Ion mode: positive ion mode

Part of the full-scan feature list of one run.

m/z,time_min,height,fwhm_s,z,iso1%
157.013,1.54,4.9e1,23,-,-
222.061,1.54,2.8e1,6,-,-
228.044,1.54,2.1e1,4,-,-
438.982,1.55,8.8e1,7,-,-
111.007,1.55,6.2e1,8,-,-
589.073,1.55,3.6e1,5,-,-
409.032,1.55,2.6e1,4,-,-
391.979,1.55,2.0e1,7,-,-
407.026,1.56,2.7e1,4,-,-
263.957,1.56,2.6e1,7,-,-
201.957,1.56,2.1e1,12,-,-
230.992,1.56,4.8e1,6,-,-
147.028,1.57,2.3e1,3,-,-
263.962,1.57,2.3e1,5,-,-
391.972,1.57,2.0e1,5,-,-
111.009,1.58,5.5e1,9,-,-
365.103,1.58,5.4e1,11,-,-
175.029,1.58,2.1e1,3,-,-
128.955,1.59,2.0e1,4,-,-
247.041,1.61,2.3e1,2,-,-
229.155,1.62,4.9e1,7,-,-
165.056,1.62,8.0e1,4,-,-
229.158,1.62,5.3e1,6,-,-
275.992,1.62,2.1e1,5,-,-
365.107,1.64,3.9e1,8,-,-
228.966,1.69,3.1e1,6,-,-
337.588,1.69,3.1e1,6,-,-
338.094,1.71,2.7e1,9,-,-
396.033,1.71,2.2e1,4,-,-
348.073,1.73,5.4e1,6,-,-
673.188,1.73,6.5e1,7,1,28
256.133,1.74,3.4e1,5,-,-
170.081,1.78,4.6e1,3,-,-
166.060,1.80,6.7e1,8,-,-
121.066,1.80,4.4e1,5,-,-
385.086,1.81,7.6e1,3,-,-
697.086,1.81,3.9e1,4,-,-
646.181,1.81,3.7e1,3,-,-
556.138,1.81,3.6e1,2,-,-
516.131,1.81,3.2e1,4,-,-
290.565,1.81,3.1e1,3,-,-
308.096,1.81,2.9e1,3,-,-
278.570,1.81,2.8e1,3,-,-
794.064,1.81,2.7e1,2,-,-
568.139,1.81,2.3e1,3,-,-
816.281,1.82,4.2e1,3,1,29
229.154,1.84,7.8e1,14,-,-
229.158,1.84,8.7e1,7,-,-
113.034,1.85,6.7e1,4,-,-
348.069,1.85,3.0e1,6,-,-
524.199,1.87,5.9e1,9,-,-
119.049,1.87,3.0e1,5,-,-
205.121,1.87,2.9e1,6,-,-
147.046,1.88,8.1e1,5,-,-
148.055,1.88,2.6e1,6,-,-
289.975,1.89,5.4e1,5,-,-
298.564,1.89,4.4e1,3,-,-
243.047,1.89,2.0e1,3,-,-
269.161,1.89,8.5e1,3,-,-
183.086,1.89,7.8e1,5,-,-
152.057,1.89,7.7e1,3,-,-
666.061,1.89,5.5e1,3,-,-
407.998,1.89,4.4e1,4,-,-
219.134,1.89,3.9e1,3,-,-
221.095,1.89,2.6e1,4,-,-
814.259,1.89,2.4e1,2,-,-
535.179,1.89,2.3e1,3,-,-
450.213,1.90,2.1e1,4,-,-
316.077,1.91,3.0e1,3,-,-
290.133,1.91,1.9e1,3,-,-
241.156,1.92,6.3e1,12,-,-
170.043,1.92,3.6e1,6,-,-
113.965,1.93,3.9e1,16,-,-
189.120,1.93,2.3e1,5,-,-
169.014,1.95,3.6e1,5,-,-
121.066,1.96,3.9e1,5,-,-
462.259,1.97,3.8e1,4,-,-
247.130,1.99,3.8e1,3,-,-
141.959,2.00,3.2e1,13,-,-
130.967,2.01,2.6e1,18,-,-
649.221,2.01,2.0e1,4,-,-
116.071,2.03,6.0e1,5,-,-
258.149,2.03,4.3e1,6,-,-
780.317,2.03,3.6e1,3,-,-
370.177,2.03,2.3e1,5,-,-
258.146,2.04,5.1e1,5,-,-
288.202,2.04,5.0e1,4,-,-
474.224,2.04,3.4e1,3,-,-
133.104,2.06,6.5e1,4,-,-
186.074,2.07,2.7e1,3,-,-
130.967,2.10,2.6e1,5,-,-
260.161,2.10,2.6e1,3,-,-
184.062,2.11,5.2e1,3,-,-
347.123,2.11,2.7e1,5,-,-
130.970,2.14,3.5e1,9,-,-
275.114,2.14,2.2e1,4,-,-
422.109,2.16,4.1e1,2,-,-
128.952,2.17,3.3e1,14,-,-
478.112,2.17,5.7e1,4,-,-
128.956,2.19,3.2e1,7,-,-
